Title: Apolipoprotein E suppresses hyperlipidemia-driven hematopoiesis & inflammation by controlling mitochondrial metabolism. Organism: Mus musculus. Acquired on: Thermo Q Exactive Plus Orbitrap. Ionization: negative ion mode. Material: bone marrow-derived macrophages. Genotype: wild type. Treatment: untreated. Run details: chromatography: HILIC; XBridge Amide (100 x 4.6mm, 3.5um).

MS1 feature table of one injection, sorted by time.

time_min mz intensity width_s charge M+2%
8.48 121.0315 1.9e5 37 - -
8.48 276.0544 1.6e5 15 - -
8.48 247.0405 1.4e5 10 - -
8.48 132.0304 1.3e5 50 - -
8.48 94.9807 1.2e5 46 - -
8.48 82.0302 9.6e4 43 - -
8.48 188.1011 8.6e4 8 - -
8.48 288.9091 7.2e4 12 - -
8.48 95.0251 5.5e4 8 - -
8.51 132.9675 1.8e5 17 - -
8.51 116.1055 1.1e5 17 - -
8.51 75.0111 1.1e5 13 - -
8.54 360.1306 3.4e5 7 - -
8.54 116.0673 2.7e5 17 - -
8.54 116.0754 2.6e5 17 - -
8.54 89.0286 2.1e5 27 - -
8.54 299.0986 1.7e5 7 - -
8.54 185.0127 1.1e5 13 - -
8.54 141.0114 9.3e4 18 - -
8.54 176.0278 9.3e4 22 - -
8.54 143.0213 8.6e4 35 - -
8.54 119.0307 5.7e4 10 - -
8.57 358.1101 9.8e5 7 - -
8.57 143.0351 8.5e5 53 - -
8.57 71.0140 7.6e5 25 - -
8.57 113.0246 7.4e5 27 - -
8.57 278.0438 5.2e5 10 - -
8.57 272.0727 4.6e5 7 - -
8.57 304.0714 3.6e5 5 - -
8.57 171.0277 3.2e5 37 - -
8.57 212.0597 3.2e5 13 - -
8.57 295.0858 2.8e5 8 - -
8.57 174.0306 2.8e5 17 - -
8.57 227.0594 2.7e5 5 - -
8.57 331.0628 2.5e5 8 - -
8.57 146.0825 2.2e5 17 - -
8.57 255.9964 1.5e5 22 - -
8.57 91.0314 1.3e5 25 - -
8.57 166.0292 1.1e5 15 - -
8.57 196.9944 8.5e4 18 - -
8.57 167.8778 8.3e4 22 - -
8.57 218.0226 8.1e4 7 - -
8.57 232.9792 7.1e4 28 - -
8.60 190.0045 1.1e6 12 - -
8.60 198.0749 1.0e6 7 - -
8.60 322.1333 1.0e6 7 - -
8.60 215.0152 8.2e5 23 - -
8.60 168.0668 6.9e5 10 1 -
8.60 360.1072 3.4e5 7 - -
8.60 100.0404 3.3e5 10 - -
8.60 192.0017 3.3e5 12 - -
8.60 239.0773 3.3e5 25 - -
8.60 148.9416 3.2e5 12 - -
8.60 79.9571 2.3e5 7 - -
8.60 124.0404 2.1e5 38 - -
8.60 157.0111 2.0e5 13 - -
8.60 244.0594 1.8e5 8 - -
8.60 180.0418 1.3e5 25 - -
8.60 114.9365 1.3e5 21 - -
8.60 150.9388 1.1e5 10 - -
8.60 237.9795 1.1e5 18 - -
8.60 135.9210 8.2e4 17 - -
8.60 323.1075 8.1e4 10 - -
8.60 120.0205 7.8e4 18 - -
8.60 195.0876 7.7e4 22 - -
8.60 89.0305 7.6e4 21 - -
8.60 227.2018 7.0e4 18 - -
8.62 263.0972 8.4e5 8 - -
8.62 172.9860 5.6e5 15 - -
8.62 279.0423 3.6e5 12 - -
8.62 217.0119 2.9e5 28 - -
8.62 180.0380 1.1e5 25 - -
8.62 105.0459 9.3e4 23 - -
8.62 139.0514 7.7e4 40 - -
8.65 303.0490 8.4e5 26 - -
8.65 135.0453 4.6e5 56 - -
8.65 267.0907 3.8e5 25 - -
8.65 312.0260 2.9e5 8 - -
8.65 312.9270 1.9e5 20 - -
8.65 410.0039 1.8e5 10 - -
8.65 120.0167 1.0e5 28 - -
8.65 351.1122 9.2e4 23 - -
8.65 337.0965 8.0e4 13 - -
8.68 112.8960 9.8e5 15 - -
8.68 336.9714 5.9e5 20 - -
8.68 156.9371 4.6e5 15 - -
8.68 164.9543 3.9e5 16 - -
8.68 123.9695 2.9e5 8 - -
8.68 132.9413 2.8e5 12 - -
8.68 292.1404 2.8e5 23 - -
8.68 156.9796 2.7e5 15 - -
8.68 156.9677 2.4e5 13 - -
8.68 402.8340 2.3e5 12 - -
8.68 271.8727 2.0e5 16 - -
8.68 284.9788 1.6e5 12 - -
8.68 532.9250 1.6e5 10 - -
8.68 208.8763 1.4e5 12 - -
8.68 143.9706 1.2e5 12 - -
8.68 157.9105 1.1e5 15 - -
8.68 156.0782 1.1e5 13 - -
8.68 314.9241 1.1e5 13 - -
8.68 338.9695 8.9e4 13 - -
8.68 120.9280 8.8e4 12 - -
8.68 132.9047 8.5e4 10 - -
8.68 303.2335 6.4e4 25 - -
8.68 280.8115 5.9e4 8 - -
8.71 426.8783 1.1e6 12 1 58
8.71 136.9418 8.8e5 15 - -
8.71 232.9210 6.8e5 15 - -
8.71 306.8538 5.3e5 10 - -
8.71 304.8564 5.2e5 13 - -
8.71 157.0434 4.5e5 20 - -
8.71 524.8549 4.4e5 12 - -
8.71 157.0143 2.8e5 16 - -
8.71 589.8497 2.7e5 12 - -
8.71 526.8522 2.5e5 12 - -
8.71 206.8792 2.2e5 13 - -
8.71 124.0226 2.1e5 12 - -
8.71 369.8502 1.9e5 12 - -
8.71 410.9043 1.7e5 13 - -
8.71 314.9806 1.6e5 23 - -
8.71 157.1236 1.5e5 41 - -
8.71 500.8105 1.4e5 8 - -
8.71 228.0646 1.4e5 16 - -
8.71 184.8318 1.4e5 12 - -
8.71 687.8294 1.3e5 10 - -
8.71 382.9563 1.3e5 8 - -
8.71 454.9192 1.2e5 8 - -
8.71 390.1179 1.2e5 10 - -
8.71 467.8273 1.0e5 12 - -
8.71 412.9580 1.0e5 15 - -
8.71 499.9421 9.7e4 15 - -
8.71 406.8289 9.6e4 7 - -
8.71 114.9209 9.1e4 21 - -
8.73 393.8948 9.9e5 15 - -
8.73 548.8989 9.6e5 12 1 40
8.73 79.9574 7.5e5 10 - -
8.73 156.9817 6.2e5 10 - -
8.73 124.0011 4.9e5 20 - -
8.73 157.1955 4.7e5 15 - -
8.73 157.0016 3.9e5 13 - -
8.73 434.9488 3.2e5 15 - -
8.73 156.9703 3.1e5 12 - -
8.73 493.8692 2.9e5 13 - -
8.73 711.8744 2.7e5 10 - -
8.73 297.9147 2.4e5 15 - -
8.73 156.7883 2.4e5 18 - -
8.73 118.9309 2.3e5 16 - -
8.73 404.8313 2.2e5 10 - -
8.73 332.8963 2.1e5 13 - -
8.73 132.9421 2.0e5 10 - -
8.73 157.0038 2.0e5 10 - -
8.73 371.8477 2.0e5 12 - -
8.73 156.5798 1.8e5 15 - -
8.73 648.8773 1.6e5 8 - -
8.73 184.9862 1.5e5 10 - -
8.73 207.9690 1.5e5 13 - -
8.73 240.9523 1.4e5 12 - -
8.73 159.9655 1.4e5 13 - -
8.73 624.8322 1.3e5 7 - -
8.73 160.9932 1.3e5 12 - -
8.73 308.8512 1.3e5 8 - -
8.73 161.9367 1.1e5 12 - -
8.73 689.8275 1.1e5 8 - -
8.73 397.8899 1.1e5 12 - -
8.73 182.8346 1.0e5 16 - -
8.73 133.1061 1.0e5 15 - -
8.73 114.8944 9.7e4 12 - -
8.73 809.8521 8.3e4 10 - -
8.73 125.0358 7.9e4 48 - -
8.73 222.9829 7.5e4 13 - -
8.73 136.0406 6.3e4 15 - -
8.76 283.2645 8.6e5 77 - -
8.76 491.8715 5.3e5 13 - -
8.76 395.8923 5.2e5 13 - -
8.76 613.8966 4.5e5 12 - -
8.76 646.8790 3.5e5 10 - -
8.76 615.8942 2.3e5 8 - -
8.76 185.9812 2.3e5 13 - -
8.76 744.8576 1.7e5 8 - -
8.76 201.9352 1.6e5 13 - -
8.76 591.8470 1.5e5 10 - -
8.76 338.9299 1.5e5 12 - -
8.76 622.8347 1.4e5 12 - -
8.76 144.9736 1.4e5 12 - -
8.76 97.9770 1.4e5 13 - -
8.76 89.0475 1.2e5 16 - -
8.76 139.9758 1.1e5 12 - -
8.76 234.9192 9.7e4 8 - -
8.76 106.0411 9.6e4 40 - -
8.76 132.7867 7.1e4 15 - -
8.76 148.0617 5.7e4 12 - -
8.79 65.0145 9.0e5 61 - -
8.79 295.9173 5.6e5 15 - -
8.79 123.9709 4.6e5 10 - -
8.79 580.9109 4.0e5 12 - -
8.79 251.9951 2.7e5 20 - -
8.79 458.8880 2.4e5 13 - -
8.79 128.0293 2.2e5 10 - -
8.79 678.8911 2.2e5 10 - -
8.79 156.9237 2.0e5 15 - -
8.79 157.0054 1.8e5 18 - -
8.79 273.8699 1.6e5 16 - -
8.79 582.9085 1.5e5 12 - -
8.79 362.9081 1.5e5 12 - -
8.79 556.8665 1.4e5 12 - -
8.79 212.0333 1.4e5 15 - -
8.79 244.0232 1.3e5 12 - -
8.79 558.8646 1.2e5 10 - -
8.79 157.0184 1.0e5 8 - -
8.82 88.0044 8.3e5 58 - -
8.82 384.9557 7.1e5 12 - -
8.82 482.9327 6.9e5 12 1 27
8.82 323.9899 6.0e5 7 - -
8.82 421.9674 4.5e5 7 - -
8.82 156.7857 4.0e5 15 - -
8.82 360.9111 3.3e5 12 - -
8.82 124.0235 3.2e5 12 - -
8.82 486.9606 2.9e5 7 - -
8.82 157.4019 2.6e5 15 - -
8.82 123.7190 2.2e5 16 - -
8.82 547.9255 1.7e5 10 - -
8.82 299.9453 1.4e5 7 - -
8.82 397.9226 1.2e5 7 - -
8.82 645.9050 1.2e5 8 - -
8.82 235.9738 1.1e5 48 - -
8.82 102.0560 1.0e5 48 - -
8.82 156.5832 8.8e4 12 - -
8.82 300.1820 8.8e4 40 - -
8.84 123.8633 8.5e5 11 - -
8.84 288.9749 7.3e5 10 - -
8.84 124.0457 5.9e5 13 - -
8.84 203.9653 5.7e5 8 - -
8.84 128.0303 5.3e5 8 - -
8.84 449.9494 4.1e5 7 - -
8.84 295.0342 4.1e5 7 - -
8.84 124.2960 3.4e5 8 - -
8.84 124.1529 3.0e5 8 - -
8.84 123.9914 2.9e5 8 - -
8.84 127.8841 2.8e5 10 - -
8.84 221.0822 2.2e5 10 - -
8.84 302.0552 2.0e5 11 - -
8.84 337.0549 1.9e5 10 - -
8.84 386.9532 1.2e5 13 - -
8.87 88.0407 1.0e6 61 - -
8.87 164.0122 9.0e5 8 - -
8.87 164.0720 4.0e5 56 - -
8.87 129.0325 3.8e5 10 - -
8.87 290.0887 3.7e5 8 - -
8.87 166.0092 3.5e5 7 - -
8.87 251.0181 3.3e5 7 - -
8.87 111.0201 2.7e5 75 - -
8.87 134.0475 2.4e5 78 - -
8.87 123.7209 2.3e5 10 - -
8.87 135.0201 1.6e5 31 - -
8.87 128.3385 1.5e5 8 - -
8.87 124.6524 9.4e4 16 - -
8.87 121.0140 8.3e4 20 - -
8.90 201.1135 9.9e5 10 - -
8.90 123.9698 6.3e5 10 - -
8.90 124.0440 6.0e5 16 - -
8.90 123.9931 3.5e5 10 - -
8.90 124.2967 3.4e5 13 - -
8.90 221.0309 2.8e5 10 - -
8.90 123.9025 2.6e5 7 - -
8.90 214.9498 2.2e5 7 - -
8.90 68.0142 1.8e5 61 - -
8.90 193.0507 1.4e5 7 - -
8.90 106.9809 1.2e5 15 - -
8.90 377.9206 9.9e4 12 - -
8.92 345.9731 8.8e5 5 - -
8.92 124.1511 8.6e5 10 - -
8.92 187.9912 7.2e5 7 - -
8.92 378.9567 5.5e5 5 - -
8.92 116.9675 3.7e5 7 - -
8.92 196.0593 3.3e5 10 - -
8.92 128.1861 2.7e5 8 - -
8.92 253.0933 2.5e5 16 - -
8.92 281.2489 2.5e5 60 - -
8.92 269.0881 2.4e5 18 - -
8.92 299.0063 2.3e5 13 - -
8.92 62.0214 7.3e4 16 - -
8.95 374.0452 9.9e5 7 - -
8.95 146.9831 9.3e5 10 - -
8.95 567.0085 7.4e5 8 - -
8.95 96.9221 6.9e5 10 - -
8.95 323.0965 4.4e5 7 - -
8.95 731.0170 4.3e5 13 - -
8.95 180.0881 3.6e5 11 - -
8.95 116.9763 3.6e5 15 - -
8.95 212.0905 2.9e5 20 - -
8.95 148.9801 2.8e5 10 - -
8.95 102.9569 2.8e5 13 - -
8.95 169.0121 2.7e5 21 - -
8.95 256.2365 2.7e5 63 - -
8.95 176.9284 2.3e5 13 - -
8.95 116.9384 1.6e5 16 - -
8.95 104.9538 1.6e5 7 - -
8.98 256.9346 9.8e5 13 - -
8.98 340.9349 9.5e5 13 - -
8.98 258.9314 7.2e5 11 - -
8.98 649.0125 5.6e5 8 - -
8.98 141.0344 5.4e5 20 - -
8.98 198.0750 5.0e5 10 - -
8.98 174.9312 4.3e5 8 - -
8.98 157.0117 3.7e5 13 - -
8.98 124.0404 1.8e5 18 - -
9.01 141.3669 1.1e6 8 - -
9.01 445.9887 1.0e6 21 - -
9.01 773.0033 1.0e6 21 1 -
9.01 420.9412 8.5e5 13 - -
9.01 131.0351 7.6e5 21 - -
9.01 141.0742 7.4e5 13 - -
9.01 253.0310 6.9e5 24 - -
9.01 422.9382 6.6e5 13 - -
9.01 417.0374 5.0e5 23 - -
9.01 502.9442 5.0e5 15 - -
9.01 584.9483 4.0e5 11 - -
9.01 504.9412 3.6e5 8 - -
9.01 141.0309 3.5e5 10 - -
9.01 140.9804 2.8e5 11 - -
9.01 116.9783 2.2e5 8 - -
9.01 116.0255 1.5e5 10 - -
9.03 610.9919 1.1e6 24 1 -
9.03 335.0343 8.4e5 18 - -
9.03 609.9978 5.7e5 23 - -
9.03 499.0401 3.2e5 28 - -
9.03 140.2386 3.1e5 15 - -
9.03 348.9667 1.7e5 13 - -
9.03 116.8418 1.5e5 13 - -
9.06 116.9684 4.4e5 8 - -
9.06 196.9943 2.2e5 16 - -
9.06 99.0065 2.1e5 10 - -
9.06 187.0229 1.8e5 8 - -
9.09 261.0594 8.9e5 20 - -
9.09 223.0292 7.8e5 13 - -
9.09 140.2413 5.9e5 16 - -
9.09 141.7994 5.6e5 15 - -
9.09 85.0299 3.8e5 20 - -
9.09 775.0016 3.4e5 18 - -
9.09 140.9922 3.1e5 24 - -
9.09 117.0069 1.5e5 11 - -
9.11 373.0113 1.1e6 64 - -
9.11 149.0455 8.5e5 18 - -
9.11 82.0034 6.0e5 20 - -
9.11 826.0250 5.7e5 33 - -
9.11 537.0168 4.8e5 57 - -
9.11 143.9917 2.9e5 24 - -
9.11 222.0623 2.5e5 13 - -
9.11 359.1200 2.4e5 15 - -
9.11 95.0140 1.5e5 10 - -
9.14 223.0305 1.1e6 52 - -
9.14 403.0841 1.0e6 18 1 -
9.14 142.0226 9.3e5 16 - -
9.14 209.0045 7.8e5 37 - -
9.14 703.0205 5.7e5 34 1 -
9.14 799.0527 4.9e5 78 - -
9.14 223.0047 4.3e5 16 - -
9.14 785.5254 3.8e5 24 - -
9.14 153.0172 3.2e5 16 - -
9.14 201.0383 3.2e5 21 - -
9.14 223.1338 1.4e5 16 - -
9.17 223.0350 5.3e5 52 - -
9.17 855.0083 3.6e5 26 - -
9.17 221.0672 2.7e5 18 - -
9.17 223.0583 2.3e5 24 - -
9.17 125.0248 2.2e5 23 - -
9.17 137.7607 1.9e5 28 - -
9.17 304.8415 1.6e5 41 - -
9.20 223.1114 3.3e5 18 - -
9.20 881.0579 2.7e5 55 - -
9.20 238.0933 2.6e5 26 - -
9.20 284.2679 2.1e5 74 - -
9.22 867.0284 5.2e5 42 - -
9.22 662.0171 3.8e5 21 - -
9.22 223.1087 3.1e5 37 - -
9.22 226.0281 1.9e5 13 - -
9.25 141.0742 8.1e5 20 - -
9.25 455.0145 7.4e5 31 - -
9.25 469.0647 6.8e5 134 - -
9.25 744.0209 6.3e5 26 2 -
9.25 140.9026 3.0e5 28 - -
9.25 222.3265 1.9e5 85 - -
9.25 70.4507 1.3e5 52 - -
9.28 387.0532 9.0e5 139 - -
9.28 222.6717 5.7e5 20 - -
9.28 839.0540 4.5e5 31 - -
9.28 826.5268 3.4e5 21 2 -
9.28 222.9327 2.9e5 21 - -
9.28 61.3397 2.6e5 26 - -
9.28 633.0928 2.5e5 41 - -
9.28 97.0264 1.7e5 23 - -
9.30 785.0235 5.9e5 70 1 -
9.30 469.0579 5.6e5 73 - -
9.30 82.0035 5.3e5 15 - -
9.30 304.4662 5.3e5 21 2 -
9.30 96.7585 4.1e5 139 - -
9.30 386.2305 3.8e5 16 - -
9.30 88.5639 2.3e5 54 - -
9.33 141.0276 1.1e6 59 - -
